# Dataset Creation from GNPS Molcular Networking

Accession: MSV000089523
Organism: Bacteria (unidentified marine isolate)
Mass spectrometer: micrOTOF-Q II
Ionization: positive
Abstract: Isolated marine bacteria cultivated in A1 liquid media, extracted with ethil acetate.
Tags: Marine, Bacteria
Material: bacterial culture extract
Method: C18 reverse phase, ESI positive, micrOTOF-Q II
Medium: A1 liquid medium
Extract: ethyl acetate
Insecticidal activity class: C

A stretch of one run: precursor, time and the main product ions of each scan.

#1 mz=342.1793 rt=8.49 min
103.061;62
104.052;75
109.079;68
111.097;81
125.880;81
130.090;88
146.061;75
254.094;46
255.171;68
262.087;93
271.094;57
280.067;82
284.094;88
286.085;48
296.152;39
297.114;71
299.132;48
303.063;59
306.112;81
310.102;71
312.082;66
323.099;49
323.324;64
324.128;62
325.224;49
340.210;75
340.292;42
342.177;999

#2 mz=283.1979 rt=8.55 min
95.077;21
97.070;17
103.066;21
108.097;21
109.072;15
110.115;16
111.098;58
115.058;23
120.080;15
123.093;60
124.079;36
126.122;20
127.125;13
137.110;109
138.116;21
140.050;29
140.872;18
146.079;20
167.056;62
168.067;20
199.090;14
226.085;15
255.146;20
264.099;17
267.111;722
268.124;26
281.163;24
283.200;999

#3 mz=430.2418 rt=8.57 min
95.080;11
99.040;214
100.046;6
102.088;106
103.090;7
115.039;124
116.047;12
123.115;45
126.051;12
159.065;22
216.120;14
217.117;5
298.209;27
430.243;999

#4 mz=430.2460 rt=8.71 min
95.085;10
98.094;28
99.040;221
100.050;16
102.089;99
107.080;9
115.035;78
118.060;14
123.118;34
130.060;10
136.054;10
159.064;12
170.901;14
216.119;13
268.109;10
275.135;15
298.193;48
305.289;24
325.228;10
332.255;13
341.131;10
347.751;12
366.189;16
372.263;12
386.122;18
398.336;10
428.316;55
430.244;999

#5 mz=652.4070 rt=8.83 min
89.058;35
115.069;37
133.085;75
258.170;54
273.034;33
304.120;33
309.193;47
318.126;35
342.153;58
353.218;43
371.224;33
397.249;60
436.090;45
441.218;48
455.091;45
476.307;37
485.287;75
503.293;48
529.346;42
561.987;51
591.361;43
617.367;37
635.390;999
635.823;36
636.401;269
637.374;60
638.381;41
652.404;715

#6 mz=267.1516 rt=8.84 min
91.049;155
103.049;553
104.057;367
106.064;170
107.051;201
109.027;87
115.042;159
118.060;212
121.061;435
134.037;155
140.048;223
155.063;242
196.081;148
203.932;106
205.069;163
244.235;76
252.122;140
264.865;91
265.097;999

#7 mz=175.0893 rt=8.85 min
89.033;207
91.046;177
92.020;177
102.049;197
103.054;364
104.050;187
113.958;182
114.045;153
116.034;138
117.049;167
120.041;325
130.064;999
131.067;374
135.046;182
145.049;231
159.044;226

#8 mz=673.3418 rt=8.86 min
261.058;15
282.140;12
284.096;16
302.132;15
310.118;23
331.975;25
348.173;19
370.165;14
393.182;22
396.156;18
441.080;15
442.005;14
455.126;15
456.134;21
459.029;10
459.186;17
461.277;10
472.212;12
479.289;11
479.743;16
549.974;9
571.194;23
627.324;9
641.237;14
659.382;14
669.318;12
671.348;25
673.339;999

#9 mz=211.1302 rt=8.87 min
102.043;61
103.049;52
105.050;61
113.063;29
114.040;143
115.052;925
116.052;113
117.067;49
119.049;41
121.997;30
122.058;29
123.124;30
124.047;28
127.049;104
128.055;250
129.062;68
130.072;145
131.072;64
135.088;32
140.046;163
141.055;139
146.059;92
154.067;999
155.066;414
167.061;40
181.078;236
182.081;341
183.082;64

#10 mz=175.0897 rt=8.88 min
91.050;286
92.028;248
102.033;509
103.054;719
105.032;662
117.042;210
117.989;115
118.060;999
119.881;89
130.011;172
130.063;471
131.065;318
133.089;83
137.063;242
146.017;248

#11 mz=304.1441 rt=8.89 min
91.050;53
92.051;46
93.055;60
94.036;48
104.062;41
115.053;37
119.046;27
120.090;41
128.045;53
131.072;35
133.069;59
137.053;89
139.111;17
143.007;10
143.116;11
144.076;36
156.082;49
163.095;37
267.117;40
271.132;45
273.117;38
285.121;78
286.032;19
287.167;9
288.103;35
289.104;64
302.205;146
304.142;999

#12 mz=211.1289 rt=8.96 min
93.972;170
98.058;302
104.045;113
110.048;405
114.094;386
115.049;254
127.092;405
128.060;434
129.056;311
130.065;57
130.885;104
141.052;273
154.061;999
182.121;415
183.144;207
187.073;528

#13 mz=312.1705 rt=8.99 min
105.049;248
107.054;121
108.080;204
109.087;237
112.072;193
124.083;177
125.071;464
130.060;342
136.094;72
137.037;271
137.110;469
138.053;72
138.106;116
144.078;204
165.049;237
173.159;61
253.146;110
267.135;293
280.118;309
281.074;232
283.130;204
284.170;999
284.783;138
285.172;210
294.077;210
295.153;315
295.270;133
310.126;143

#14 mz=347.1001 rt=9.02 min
101.018;310
108.062;212
110.054;310
119.060;239
122.068;451
130.058;999
256.015;141
259.977;177
272.814;195
275.112;354
281.913;159
289.109;195
301.068;460
302.147;398
313.139;769
314.188;478
328.196;239
330.092;363
331.156;398
332.108;380
344.226;195
345.151;495
345.282;389
345.392;221

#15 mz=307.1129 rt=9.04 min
50.058;220
98.057;302
101.078;366
121.056;256
122.039;449
123.052;513
137.064;440
174.057;385
194.197;256
206.187;247
261.098;357
262.232;467
270.176;147
287.102;321
288.075;486
290.171;293
291.108;495
296.337;92
304.916;92
305.130;999

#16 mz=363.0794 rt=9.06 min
98.090;596
105.066;805
122.080;716
137.082;701
138.097;403
139.042;567
142.057;701
171.072;447
257.127;432
289.084;716
291.188;492
296.086;373
299.071;477
303.094;388
307.087;403
316.182;611
318.122;432
330.133;507
331.136;820
332.116;596
334.157;626
343.178;641
344.203;358
345.009;551
345.181;999
348.162;537
355.167;656
361.205;716

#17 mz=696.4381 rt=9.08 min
133.079;58
277.123;64
301.013;47
307.111;65
308.073;41
309.189;91
323.147;41
325.139;47
339.165;45
347.096;47
367.152;44
371.116;50
372.092;49
374.060;38
377.145;44
414.305;48
427.836;43
429.293;44
432.197;47
440.234;42
457.297;40
547.318;39
556.536;62
636.377;42
650.203;48
679.403;684
680.411;173
696.446;999

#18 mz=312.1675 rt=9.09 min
104.068;45
106.029;27
107.102;19
115.041;29
122.086;49
123.051;40
125.071;36
128.047;28
130.061;35
137.066;45
139.071;51
147.115;38
154.937;21
157.075;37
167.122;43
221.183;39
267.163;48
268.106;24
270.196;46
284.014;16
284.179;112
286.739;15
293.169;125
294.100;22
295.985;29
296.144;38
297.135;34
312.168;999

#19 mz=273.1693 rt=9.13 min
71.922;17
91.053;21
95.056;26
97.059;25
103.050;28
105.043;22
107.070;28
109.068;11
121.076;19
121.993;14
122.073;30
123.129;22
143.069;27
144.985;10
158.084;31
213.905;24
248.194;36
256.142;21
257.169;42
259.049;39
270.088;25
271.148;27
273.167;999

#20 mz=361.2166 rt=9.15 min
98.014;57
107.060;47
124.053;34
255.114;28
273.079;28
291.124;41
297.119;45
299.158;95
300.164;51
302.149;26
312.173;47
325.129;39
327.983;17
328.165;42
330.132;31
332.188;21
341.121;58
342.121;35
342.878;14
343.156;71
344.154;32
345.140;36
351.107;39
358.371;44
359.163;34
361.216;999

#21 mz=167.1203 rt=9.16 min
92.938;94
93.069;49
94.059;264
95.060;435
96.000;215
96.053;72
97.072;529
98.090;264
99.053;188
104.070;251
108.038;130
112.064;170
124.072;202
124.979;36
125.065;999
126.071;260
141.069;58
144.995;45

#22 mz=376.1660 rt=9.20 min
107.048;85
109.071;54
125.068;42
135.054;44
137.071;45
147.092;54
151.079;34
158.067;49
251.129;42
253.092;70
270.123;41
271.877;45
272.086;44
296.104;54
302.018;56
305.225;40
306.213;59
323.097;48
328.085;47
341.090;52
342.246;36
348.157;70
349.304;37
358.086;48
359.168;49
360.117;55
374.188;58
376.161;999

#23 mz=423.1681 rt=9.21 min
91.048;106
95.006;30
103.052;86
111.057;36
113.029;112
130.062;189
143.074;221
252.762;32
266.124;684
266.241;18
266.910;32
267.155;104
267.979;36
268.787;20
273.170;84
283.125;84
292.106;54
300.042;18
330.112;72
333.118;96
357.112;88
366.307;92
377.988;100
381.129;62
387.150;24
404.131;26
418.984;18
421.238;999

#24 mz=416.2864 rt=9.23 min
96.044;462
102.136;113
117.094;942
130.062;198
133.082;782
136.042;75
255.983;462
281.087;226
299.150;264
302.126;565
302.978;132
307.116;226
318.254;207
329.117;236
330.122;349
332.758;47
334.789;85
337.055;349
397.173;245
399.264;999
400.245;386
401.769;151
413.803;179
414.273;113

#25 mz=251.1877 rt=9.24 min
93.056;615
98.999;799
102.097;661
103.052;999
104.056;860
106.058;507
107.042;768
110.093;815
115.047;876
144.100;138
146.104;599
147.097;77
148.067;400
149.806;200
184.065;569
249.099;492
249.187;323

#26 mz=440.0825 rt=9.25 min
91.053;323
97.058;241
105.064;264
108.999;217
112.021;194
119.089;182
125.011;253
152.975;253
248.044;176
261.111;176
273.098;229
277.003;999
277.993;129
278.992;253
301.127;188
330.707;212
344.132;217
347.149;241
355.306;106
357.207;182
378.174;359
385.289;235
395.194;217
425.015;112
426.082;264
437.263;123
438.210;652
438.356;200

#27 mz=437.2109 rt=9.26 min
100.091;76
102.082;274
227.831;197
259.111;191
268.114;433
269.187;344
275.080;248
277.004;999
286.308;108
302.152;197
304.152;242
323.122;223
336.112;242
346.964;76
359.139;134
364.203;210
391.119;159
418.173;484
419.182;76
421.230;242
425.087;229
434.313;197
435.487;70

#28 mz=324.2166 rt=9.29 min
101.051;65
104.044;75
104.138;34
105.063;77
106.063;73
106.993;102
107.883;53
117.043;58
122.027;63
134.099;84
149.087;63
161.076;34
195.051;89
229.013;84
261.194;41
264.212;70
291.807;27
294.166;67
304.139;41
305.132;43
306.175;41
307.108;55
308.107;63
324.216;999

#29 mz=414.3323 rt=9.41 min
97.046;32
98.091;83
99.091;32
107.934;17
139.151;27
282.104;52
284.333;15
287.119;31
298.070;38
299.123;37
301.810;21
306.136;48
341.128;62
350.199;59
353.099;64
366.298;61
368.210;17
380.805;10
386.204;40
387.695;12
395.194;32
398.339;11
401.329;36
411.051;6
412.186;57
414.334;999

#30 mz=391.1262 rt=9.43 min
107.091;217
108.062;310
116.065;190
119.056;195
121.079;217
130.063;261
131.074;114
132.078;429
133.048;49
134.070;999
135.126;141
144.086;250
160.077;304
190.087;233
229.780;157
281.113;228
287.119;87
297.127;217
299.137;304
300.118;147
342.147;190
357.116;33
360.092;261
371.065;125
374.183;185
379.266;239
383.129;43

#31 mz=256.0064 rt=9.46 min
91.049;198
94.063;129
95.022;171
104.051;125
106.991;213
107.060;186
108.003;156
109.007;353
109.921;95
110.061;999
111.056;353
121.003;346
121.083;122
122.015;103
122.083;213
123.007;243
129.045;152
135.005;148
138.056;631
138.998;84
145.082;179
148.014;84
154.065;179
166.021;247
166.997;160
168.099;163
168.969;175
196.074;179

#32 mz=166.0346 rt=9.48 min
71.999;41
93.051;48
94.064;72
94.993;76
95.052;72
95.896;54
97.005;567
97.107;22
98.007;59
99.018;54
103.051;79
108.046;48
111.054;68
112.094;57
117.055;89
119.029;78
122.052;100
123.060;115
124.064;161
125.007;648
125.073;999
126.010;120
140.027;20
148.098;74
149.092;76

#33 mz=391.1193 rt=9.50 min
91.052;326
95.051;438
105.065;500
106.061;377
108.081;326
109.067;999
118.057;224
120.077;387
130.056;377
132.089;245
133.045;500
134.054;418
144.083;398
205.065;438
265.091;245
267.116;449
268.172;265
277.070;469
289.147;347
316.041;336
330.072;326
349.253;255
365.203;387
371.223;510
372.189;357
373.872;296
380.319;336
389.208;816

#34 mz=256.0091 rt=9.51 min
93.038;51
105.069;301
106.093;153
108.080;250
110.063;999
111.043;178
118.062;209
120.086;199
129.058;199
132.067;184
134.953;46
135.050;204
135.934;51
136.101;36
138.049;510
148.017;224
149.087;56

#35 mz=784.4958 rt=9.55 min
117.091;57
270.183;62
306.342;69
310.177;67
332.086;67
354.210;46
358.922;35
397.130;95
411.058;73
413.232;54
425.201;49
431.193;46
442.213;89
444.208;62
488.193;54
529.312;111
574.417;47
575.424;46
592.072;67
595.921;39
627.015;67
670.412;40
690.612;62
767.480;378
768.466;140
769.319;37
769.485;59
784.490;999

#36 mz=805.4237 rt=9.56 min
313.102;112
359.185;171
362.187;122
392.050;112
408.295;93
409.155;122
414.305;156
428.240;136
439.123;175
448.904;63
460.165;146
480.289;141
492.350;156
510.137;127
535.359;122
542.836;107
557.292;29
586.279;210
600.268;88
788.027;156
805.419;999

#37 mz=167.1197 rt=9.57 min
95.055;319
96.063;294
96.962;111
97.009;82
97.069;517
98.068;405
103.048;236
104.054;314
105.051;236
106.055;193
109.043;135
110.053;169
112.034;150
115.070;150
118.028;183
124.072;507
125.067;999
126.072;121
133.056;130

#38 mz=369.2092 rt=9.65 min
72.898;110
103.031;438
105.077;616
130.063;548
251.156;397
255.174;411
268.120;356
269.127;452
281.124;534
292.082;479
296.783;205
299.163;479
309.160;219
310.082;397
322.152;506
325.142;356
325.995;506
327.070;506
327.906;110
329.116;356
332.169;438
335.183;506
349.203;548
351.216;137
351.754;137
352.159;534
353.104;369
367.160;999

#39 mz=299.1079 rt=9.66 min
91.047;59
92.040;38
93.063;120
103.048;31
105.075;47
106.067;46
110.067;66
115.089;36
115.888;15
118.051;51
124.067;22
134.076;36
137.051;54
167.048;61
179.104;33
182.082;42
196.061;28
253.088;50
267.085;54
268.110;61
279.149;228
280.145;132
280.244;62
281.132;45
282.120;135
283.050;19
286.748;18
297.157;999

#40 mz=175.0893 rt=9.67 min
90.030;180
91.046;172
98.014;214
102.044;126
103.989;25
104.048;999
106.060;361
106.850;63
108.046;172
109.078;155
114.971;76
118.061;369
119.062;139
132.040;369
133.049;437
145.073;210
146.127;38
160.082;122
161.054;122

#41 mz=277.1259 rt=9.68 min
103.052;796
109.067;627
115.050;999
151.077;847
258.783;237

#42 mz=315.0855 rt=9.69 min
112.015;999
115.048;687
119.046;125
142.083;541
171.007;375
206.056;333
255.106;728
266.106;978
273.100;832
283.135;895
296.127;416
296.210;541
298.135;957
311.682;375
312.811;250

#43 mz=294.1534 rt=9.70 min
87.037;237
96.077;537
98.094;474
103.050;500
104.054;125
105.057;599
108.040;687
121.054;112
130.057;424
133.972;424
146.048;424
232.795;137
265.050;549
267.325;312
275.070;899
292.225;999

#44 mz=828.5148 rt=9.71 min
54.980;58
133.083;157
290.266;204
358.908;99
384.098;178
398.319;220
440.141;209
495.175;152
506.894;125
534.725;162
548.234;58
555.011;37
565.008;120
617.367;110
636.391;241
738.234;73
744.159;377
753.433;73
771.244;241
807.772;125
811.488;413
812.508;617
812.702;256
813.508;309
815.574;52
825.289;125
825.454;47
828.518;999

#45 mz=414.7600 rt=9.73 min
97.066;260
98.090;999
121.061;561
124.106;520
130.068;630
215.843;671
244.105;465
271.139;424
271.988;479
278.980;671
284.997;301
286.110;287
286.725;370
287.115;711
324.097;274
326.191;547
328.030;520
350.138;356
365.069;438
371.203;260
378.922;192
387.215;356
398.135;192
401.729;274
411.268;465
412.292;958
413.020;342
413.237;575

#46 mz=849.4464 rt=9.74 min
123.077;999
194.915;240
392.165;380
420.180;360
444.165;739
446.350;579
503.970;519
504.189;539
510.158;599
519.229;679
543.877;599
576.408;440
586.091;220
685.021;400
686.891;280
765.889;400
793.892;360
810.122;559
842.896;120

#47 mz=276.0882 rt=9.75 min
107.039;512
110.079;444
110.981;376
115.052;683
116.068;256
117.064;999
120.029;436
134.054;367
143.069;273
153.011;120
153.079;282
158.115;282
169.066;282
213.829;77
258.071;350
258.161;273
259.015;324
259.083;239
260.046;85
260.979;282
274.144;350

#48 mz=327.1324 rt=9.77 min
91.051;385
95.040;364
96.072;300
105.026;314
118.046;392
118.145;185
120.075;271
123.019;293
130.062;535
131.048;343
138.086;343
168.066;271
254.063;271
263.193;171
264.164;378
265.092;500
271.116;221
277.141;563
278.108;542
285.739;171
295.098;999
296.119;849
299.153;250
308.117;364
310.092;321
311.132;250
313.008;185
325.166;343

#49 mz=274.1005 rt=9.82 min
106.060;69
107.052;563
115.042;999
118.069;529
121.061;460
126.070;597
148.068;678
158.080;678
176.925;609
194.989;195
203.086;69
254.100;391
255.104;310
256.095;482
258.102;781
258.277;92
259.084;287

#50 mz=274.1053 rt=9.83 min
105.063;300
107.050;345
117.072;330
121.066;300
124.104;113
127.065;255
132.077;360
133.076;278
142.064;60
143.071;293
144.061;278
161.025;323
228.976;300
255.087;248
256.104;203
257.935;53
258.067;143
258.970;180
259.081;999
259.203;98
260.058;180
260.123;218
260.222;368
261.087;270
272.115;240

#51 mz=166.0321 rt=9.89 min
95.006;294
96.025;259
97.006;294
97.068;428
98.991;357
105.059;178
107.048;999
108.087;107
123.022;544
123.990;339
138.008;223
139.021;321
166.029;187
